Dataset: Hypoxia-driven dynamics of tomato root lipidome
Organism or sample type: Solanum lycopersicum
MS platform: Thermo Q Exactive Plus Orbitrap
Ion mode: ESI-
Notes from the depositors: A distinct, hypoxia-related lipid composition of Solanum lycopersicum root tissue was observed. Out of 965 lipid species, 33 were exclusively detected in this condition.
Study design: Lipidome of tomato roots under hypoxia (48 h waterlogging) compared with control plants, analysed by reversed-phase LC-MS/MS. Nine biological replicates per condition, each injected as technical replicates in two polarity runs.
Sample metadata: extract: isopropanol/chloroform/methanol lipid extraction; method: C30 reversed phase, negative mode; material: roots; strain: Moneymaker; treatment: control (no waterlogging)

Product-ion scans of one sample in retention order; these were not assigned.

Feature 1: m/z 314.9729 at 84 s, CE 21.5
mass_to_charge = [91.0204,113.8778,147.0550,155.8061,162.0242,163.0324,165.9785,177.0049,180.9661,219.0590,263.8229,273.1067,282.9991,314.9728]
i = [144,69,70,78,259,1374,111,84,122,423,78,1642,104,9999]

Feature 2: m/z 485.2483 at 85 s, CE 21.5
mass_to_charge = [53.9176,100.9320,112.9840,115.9192,147.0554,158.9745,163.0325,233.1124,303.1961,321.2068,337.1846,451.2596,467.2370,485.2479]
i = [558,222,218,419,263,918,9989,248,273,330,484,258,1505,9999]

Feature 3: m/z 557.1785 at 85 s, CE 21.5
mass_to_charge = [100.9321,115.9194,158.9745,163.0325]
i = [1743,4392,9999,1488]

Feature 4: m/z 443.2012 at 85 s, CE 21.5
mass_to_charge = [99.9242,112.9842,163.0326,165.0281,165.9779,249.0992,305.2115,323.2221,395.9528,397.1957]
i = [364,804,9999,677,260,258,2751,722,294,1328]

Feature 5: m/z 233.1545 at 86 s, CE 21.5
mass_to_charge = [55.0176,57.0329,83.0486,85.0281,99.0073,111.0075,115.0024,129.0181,142.9135,145.0134,163.0328,205.0435,205.0807,233.1542]
i = [107,159,128,136,431,201,109,401,110,159,723,354,121,9999]

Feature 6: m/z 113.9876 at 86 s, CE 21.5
mass_to_charge = [68.9943,69.9976,71.9433,97.9299,113.9878]
i = [9999,7779,283,6126,1692]

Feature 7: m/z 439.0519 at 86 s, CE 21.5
mass_to_charge = [68.9942,99.9244,112.9843,162.0251,163.0325,165.9779,325.0589,345.3705,394.9778,421.1889]
i = [446,241,5932,525,7504,287,9999,211,230,298]

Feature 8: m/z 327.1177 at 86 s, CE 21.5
mass_to_charge = [162.0247,163.0326,164.0205,165.0279,165.9781,309.1855,327.1186]
i = [1893,4638,1186,605,9999,313,419]

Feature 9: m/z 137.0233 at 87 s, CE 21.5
mass_to_charge = [69.0754,93.0331,94.0365,108.0204,137.0233]
i = [3891,9916,205,377,9999]

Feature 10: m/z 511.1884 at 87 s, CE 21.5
mass_to_charge = [68.9942,112.9842,163.0326]
i = [1048,9999,640]

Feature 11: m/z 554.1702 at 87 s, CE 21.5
mass_to_charge = [100.9321,115.9194,158.9745,163.0326,386.9789]
i = [1421,3037,9999,219,234]

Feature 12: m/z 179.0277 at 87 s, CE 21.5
mass_to_charge = [146.0473,179.0276]
i = [1200,9999]

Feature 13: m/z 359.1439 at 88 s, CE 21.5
mass_to_charge = [99.0801,113.0959,115.0751,127.0751,129.0911,141.0910,157.0863,162.0253,163.0325,179.1072,283.1277,315.1537,327.1179,359.1435]
i = [3318,3162,868,944,770,9999,954,519,9935,1080,1068,972,2814,3963]

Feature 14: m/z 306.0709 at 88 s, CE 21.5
mass_to_charge = [99.9243,122.0894,164.0367,186.9236,306.0710]
i = [111,70,55,52,9999]

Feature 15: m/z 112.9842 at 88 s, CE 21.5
mass_to_charge = [68.9943,112.9842]
i = [9999,961]

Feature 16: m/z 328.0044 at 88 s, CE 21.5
mass_to_charge = [162.0247,165.9781,328.0045]
i = [423,9999,2595]

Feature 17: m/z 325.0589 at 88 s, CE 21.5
mass_to_charge = [161.0166,162.0247,163.0325,307.2231,325.0588]
i = [84,2746,1362,173,9999]

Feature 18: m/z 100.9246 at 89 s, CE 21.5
mass_to_charge = [70.9575,83.9294,100.9246]
i = [490,205,9999]

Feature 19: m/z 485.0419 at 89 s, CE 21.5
mass_to_charge = [53.9176,100.9323,115.9194,147.0553,158.9745,163.0326,233.1115,303.1973,321.2076,337.1842,451.2596,467.2372]
i = [557,322,759,251,1410,9999,222,207,295,547,203,1626]

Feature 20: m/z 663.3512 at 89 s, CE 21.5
mass_to_charge = [158.9747,163.0322,265.1479]
i = [335,449,9999]

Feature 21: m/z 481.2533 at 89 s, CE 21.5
mass_to_charge = [163.0326,245.0766]
i = [9999,211]

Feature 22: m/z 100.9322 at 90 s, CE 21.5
mass_to_charge = [99.9244,100.9022,100.9247,100.9322,100.9658]
i = [2456,68,2524,9999,58]

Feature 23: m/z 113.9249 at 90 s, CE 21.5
mass_to_charge = [68.9943,69.9976,96.0972,97.9299,111.1462,113.9249]
i = [1215,1064,54,1243,50,9999]

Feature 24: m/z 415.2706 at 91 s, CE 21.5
mass_to_charge = [64.9440,75.0074,89.9368,102.0545,112.9842,147.0549,163.0326,206.0458,244.9688,256.9666,265.1490,311.3067,369.3105]
i = [464,556,519,6464,1030,634,9999,668,1132,631,1044,840,621]

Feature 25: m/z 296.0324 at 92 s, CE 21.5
mass_to_charge = [295.2277,295.9630,296.0322,296.1038,296.1205,296.2310]
i = [472,73,9999,57,192,254]

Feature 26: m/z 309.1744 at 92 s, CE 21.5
mass_to_charge = [101.0594,155.1067,171.1018,193.1232,209.1174,265.2173,291.1966,309.1749]
i = [287,97,112,61,70,3017,586,9999]

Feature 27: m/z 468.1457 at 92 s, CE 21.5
mass_to_charge = [99.9243,100.9322,115.9194,116.9276,144.9224,163.0327,164.0367,165.9779,167.1141,295.0620,304.0712,405.1380,419.1145,423.1483]
i = [9457,2451,4924,438,6703,2201,887,285,200,226,248,1013,381,9999]

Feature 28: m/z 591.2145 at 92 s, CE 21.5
mass_to_charge = [158.9744,163.0325,265.1480]
i = [257,871,9999]

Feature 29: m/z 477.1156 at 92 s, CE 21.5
mass_to_charge = [100.9322,115.9193,158.9745,163.0325,165.9788,387.1522,477.1107]
i = [408,1070,1963,9999,361,296,310]

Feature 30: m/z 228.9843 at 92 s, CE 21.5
mass_to_charge = [59.0122,68.9957,68.9999,112.9841,145.0395,146.0473,165.0219,182.9877,184.8633,199.8500,201.0481,211.1332,228.9840]
i = [404,743,2193,303,180,313,630,433,246,427,220,262,9999]

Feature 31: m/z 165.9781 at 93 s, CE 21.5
mass_to_charge = [57.9745,134.0058,165.9781]
i = [72,83,9999]

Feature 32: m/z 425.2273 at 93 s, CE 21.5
mass_to_charge = [99.9244,163.0325,261.9509,425.2262]
i = [282,9999,1775,1142]

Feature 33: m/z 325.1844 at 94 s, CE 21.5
mass_to_charge = [161.0169,162.0247,163.0325,307.2209,325.1844]
i = [256,9999,4584,681,1315]

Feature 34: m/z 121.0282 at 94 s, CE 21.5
mass_to_charge = [94.0282,100.9244,121.0282]
i = [181,167,9999]

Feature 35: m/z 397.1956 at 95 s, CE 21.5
mass_to_charge = [163.0325,397.1926]
i = [9999,304]

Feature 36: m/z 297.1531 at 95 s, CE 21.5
mass_to_charge = [183.0132,297.1530]
i = [96,9999]

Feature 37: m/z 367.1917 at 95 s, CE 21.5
mass_to_charge = [163.0323,177.0908,349.2401,367.1911]
i = [187,306,74,9999]

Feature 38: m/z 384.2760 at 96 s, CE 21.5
mass_to_charge = [150.0008,163.0326,164.0357,165.9778,249.0163,296.0328,311.2646]
i = [1496,9999,1298,5137,1524,3301,881]

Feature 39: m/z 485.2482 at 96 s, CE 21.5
mass_to_charge = [53.9176,100.9321,115.9193,147.0550,158.9744,163.0325,321.2073,337.1845,451.2610,467.2373,485.2480]
i = [557,236,611,258,1147,8891,264,462,333,1539,9999]

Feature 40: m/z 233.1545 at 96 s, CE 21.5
mass_to_charge = [83.0488,163.0327,233.1544]
i = [50,99,9999]

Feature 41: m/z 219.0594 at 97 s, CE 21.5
mass_to_charge = [99.0073,129.0180,131.0600,147.0552,162.0246,163.0325,176.0402,177.0482,185.0712,186.0786,219.0593]
i = [94,170,69,360,1203,724,186,692,109,62,9999]

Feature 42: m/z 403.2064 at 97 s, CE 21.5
mass_to_charge = [112.9842,162.0249,163.0326,284.7808,357.1632,375.1739,392.9471,403.2062]
i = [2213,577,6606,158,196,208,132,9999]

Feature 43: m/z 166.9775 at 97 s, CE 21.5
mass_to_charge = [57.9744,134.0064,135.0092,166.9813]
i = [59,54,113,9999]

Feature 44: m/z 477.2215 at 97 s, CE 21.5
mass_to_charge = [100.9322,115.9196,158.9745,163.0325,387.1525,477.2185]
i = [359,721,1860,9999,276,1267]

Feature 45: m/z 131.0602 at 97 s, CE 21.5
mass_to_charge = [85.0645,87.0439,98.9378,99.9242,113.9249,131.0603]
i = [318,641,286,1632,4875,9999]

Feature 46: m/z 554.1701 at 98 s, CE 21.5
mass_to_charge = [100.9322,115.9194,158.9745]
i = [1242,2927,9999]

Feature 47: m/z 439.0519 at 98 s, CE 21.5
mass_to_charge = [68.9942,99.9241,112.9843,115.9185,162.0248,163.0325,325.0588,394.1409]
i = [472,204,7338,203,429,8954,9999,236]

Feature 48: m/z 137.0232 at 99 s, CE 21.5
mass_to_charge = [93.0331,94.0369,137.0233]
i = [9999,306,9491]

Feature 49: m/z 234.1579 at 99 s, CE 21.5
mass_to_charge = [69.0900,234.1579]
i = [57,9999]

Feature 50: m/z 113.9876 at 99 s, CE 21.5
mass_to_charge = [68.9942,69.9976,70.0285,97.9299,113.9878]
i = [9999,8542,433,9140,1694]

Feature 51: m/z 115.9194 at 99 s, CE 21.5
mass_to_charge = [71.0069,71.0109,99.9243,115.9194]
i = [65,84,1161,9999]

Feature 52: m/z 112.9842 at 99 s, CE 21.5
mass_to_charge = [68.9942,112.9842]
i = [9999,967]

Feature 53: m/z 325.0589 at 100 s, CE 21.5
mass_to_charge = [161.0170,162.0247,163.0325,307.2216,325.0588]
i = [71,2817,1462,266,9999]

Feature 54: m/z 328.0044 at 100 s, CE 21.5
mass_to_charge = [162.0247,165.9781,328.0046]
i = [501,9999,2500]

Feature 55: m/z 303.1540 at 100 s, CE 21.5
mass_to_charge = [147.0553,162.0245,163.0325,200.8580,241.1711,275.1590,303.1539]
i = [910,961,6284,229,284,3315,9999]

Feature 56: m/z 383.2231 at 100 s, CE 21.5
mass_to_charge = [69.3464,163.0324,383.2230]
i = [495,303,9999]

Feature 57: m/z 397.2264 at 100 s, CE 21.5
mass_to_charge = [147.0551,162.0245,163.0325,295.1277,397.2270]
i = [535,157,7519,192,9999]

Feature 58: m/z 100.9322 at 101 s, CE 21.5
mass_to_charge = [99.9243,100.9008,100.9247,100.9322,100.9668]
i = [2484,76,2293,9999,61]

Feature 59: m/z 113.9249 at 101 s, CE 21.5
mass_to_charge = [68.9943,69.9976,97.9298,113.9249]
i = [1276,1080,1117,9999]

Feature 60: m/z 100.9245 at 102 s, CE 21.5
mass_to_charge = [83.9291,100.9247]
i = [197,9999]

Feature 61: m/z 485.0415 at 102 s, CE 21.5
mass_to_charge = [53.9176,100.9324,115.9193,147.0552,158.9745,163.0325,255.1955,321.2075,337.1850,451.2592,467.2369]
i = [629,219,536,244,1027,9999,207,269,498,316,1817]

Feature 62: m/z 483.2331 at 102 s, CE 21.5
mass_to_charge = [112.9842,115.9194,131.0601,156.9803,158.9744,162.0249,163.0325,164.0348,165.0280,319.1922,351.1970,465.2193,483.2353]
i = [478,344,799,232,933,786,9999,209,536,316,3896,561,2602]

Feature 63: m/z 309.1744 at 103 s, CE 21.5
mass_to_charge = [265.2173,291.1971,309.1744]
i = [1805,171,9999]

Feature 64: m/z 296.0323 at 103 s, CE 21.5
mass_to_charge = [171.1010,195.1384,196.1421,277.2173,278.2204,296.0322]
i = [130,1106,259,1262,531,9999]

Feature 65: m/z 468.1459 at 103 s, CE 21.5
mass_to_charge = [99.9244,100.9323,115.9193,116.9273,131.8566,144.9223,163.0325,164.0368,165.9784,304.0735,378.0642,405.1377,423.1480]
i = [9745,2573,4841,348,290,7333,4858,1736,421,385,379,1306,9999]

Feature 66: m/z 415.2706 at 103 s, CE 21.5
mass_to_charge = [99.9246,102.0546,102.8989,112.9846,163.0323,168.2030,194.0144,195.0184,196.0107,244.9679,295.2287,311.3039,371.3296]
i = [727,9999,506,1377,6904,578,1107,715,2676,640,1045,793,741]

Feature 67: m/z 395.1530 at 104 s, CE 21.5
mass_to_charge = [69.9157,99.0073,99.9245,100.9324,112.0023,115.9194,116.9272,163.0325,295.1749,334.1666,335.1702,377.1424,391.1220,395.1511]
i = [507,1043,275,291,483,715,460,827,366,1227,9999,2580,581,3711]

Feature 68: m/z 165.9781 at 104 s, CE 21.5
mass_to_charge = [57.9744,134.0056,165.9780]
i = [62,117,9999]

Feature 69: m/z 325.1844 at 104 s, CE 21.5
mass_to_charge = [161.0165,162.0246,163.0325,307.2231,325.1843]
i = [241,8771,4173,738,9999]

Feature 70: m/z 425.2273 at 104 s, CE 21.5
mass_to_charge = [163.0325,261.9507,425.2269]
i = [9999,485,1138]

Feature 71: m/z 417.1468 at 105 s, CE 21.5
mass_to_charge = [68.9943,78.9843,112.9842,163.0324,246.9636]
i = [1042,470,9999,372,3466]

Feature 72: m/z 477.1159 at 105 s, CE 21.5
mass_to_charge = [100.9321,115.9193,158.9744,163.0325]
i = [354,818,1645,9999]

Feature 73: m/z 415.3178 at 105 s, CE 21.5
mass_to_charge = [75.0072,86.0222,102.0546,112.9844,118.9227,163.0323,194.0144,195.0173,196.0096,295.2280,311.3085,315.6731,369.3091,387.2105]
i = [763,771,9999,1610,825,7231,3039,1916,6225,1174,956,798,1053,745]

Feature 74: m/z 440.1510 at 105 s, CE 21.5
mass_to_charge = [99.9243,100.9321,112.9843,115.9194,144.9223,163.0326,164.0365,294.1711,326.0615,334.1661,377.1431,394.1868,395.1534]
i = [1521,460,411,947,1209,845,441,354,689,9999,555,2519,1446]

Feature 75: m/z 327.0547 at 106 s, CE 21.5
mass_to_charge = [75.0072,115.0750,162.0247,163.0327,164.0204,164.0341,165.0280,165.9783,229.1432,293.2114,308.2291,309.1867,327.0552]
i = [79,164,1514,1086,1141,150,601,276,135,106,73,55,9999]

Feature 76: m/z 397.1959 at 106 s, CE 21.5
mass_to_charge = [147.0553,162.0247,163.0325,247.0915,295.1271,311.1237]
i = [1248,345,9999,220,530,311]

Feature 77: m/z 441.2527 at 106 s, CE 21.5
mass_to_charge = [99.9242,100.9243,112.9843,115.9192,144.9223,163.0325,293.1792,327.0537,334.1653,335.1736,378.1450,395.1865,396.1541,441.2529]
i = [273,151,268,147,179,547,153,230,168,898,156,177,362,9999]

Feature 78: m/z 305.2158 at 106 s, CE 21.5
mass_to_charge = [79.9565,115.9191,147.0553,163.0323,164.0208,164.0355,165.0281,200.8519,201.8580,241.1701,275.1595,277.1547,305.2137]
i = [55,59,257,297,180,301,1394,59,86,58,53,848,9999]

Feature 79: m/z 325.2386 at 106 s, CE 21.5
mass_to_charge = [161.0171,162.0247,163.0325,307.2241,325.2376]
i = [324,9999,5238,1050,1099]

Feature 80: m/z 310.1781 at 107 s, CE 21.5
mass_to_charge = [90.0476,265.2163,266.2211,292.1998,310.1776]
i = [61,104,1639,109,9999]

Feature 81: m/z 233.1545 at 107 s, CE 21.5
mass_to_charge = [233.0468,233.1063,233.1166,233.1543,233.2720]
i = [1126,55,61,9999,53]

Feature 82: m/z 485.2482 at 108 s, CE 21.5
mass_to_charge = [53.9179,100.9321,115.9194,147.0551,158.9745,163.0325,255.1961,321.2076,337.1850,451.2589,467.2369,485.2444]
i = [519,283,627,330,1199,9950,224,266,516,302,1594,9999]

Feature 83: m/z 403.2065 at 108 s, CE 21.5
mass_to_charge = [100.9320,115.9194,147.0556,162.0245,163.0325,191.0642,246.9634,284.7819,357.1637,358.0833,359.1581,403.2058]
i = [282,638,135,480,5947,272,788,168,243,173,270,9999]

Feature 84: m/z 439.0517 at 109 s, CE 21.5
mass_to_charge = [68.9941,112.9842,162.0246,163.0325,325.0589]
i = [475,5371,328,9999,6816]

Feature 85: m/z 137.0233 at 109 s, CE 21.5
mass_to_charge = [54.0670,58.0099,68.9960,93.0331,94.0373,108.0202,137.0232]
i = [273,231,6699,9999,267,295,9506]

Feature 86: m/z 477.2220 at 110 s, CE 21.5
mass_to_charge = [100.9321,115.9193,158.9744,163.0325]
i = [238,703,1142,9999]

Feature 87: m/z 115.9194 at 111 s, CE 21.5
mass_to_charge = [71.0074,71.0115,99.9243,115.9194]
i = [60,87,1119,9999]

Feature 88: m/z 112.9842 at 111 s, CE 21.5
mass_to_charge = [68.9943,69.7158,112.9842]
i = [9999,263,922]

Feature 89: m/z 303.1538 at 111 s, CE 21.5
mass_to_charge = [147.0552,162.0246,163.0325,241.1707,275.1589,303.1537]
i = [914,865,6201,252,3647,9999]

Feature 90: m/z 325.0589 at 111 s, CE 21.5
mass_to_charge = [161.0172,162.0247,163.0325,307.2229,325.0589]
i = [90,2946,1533,402,9999]

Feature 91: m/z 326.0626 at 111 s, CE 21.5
mass_to_charge = [162.0247,163.0295,164.0360,307.2256,308.2292,326.0616]
i = [1522,1339,634,123,265,9999]
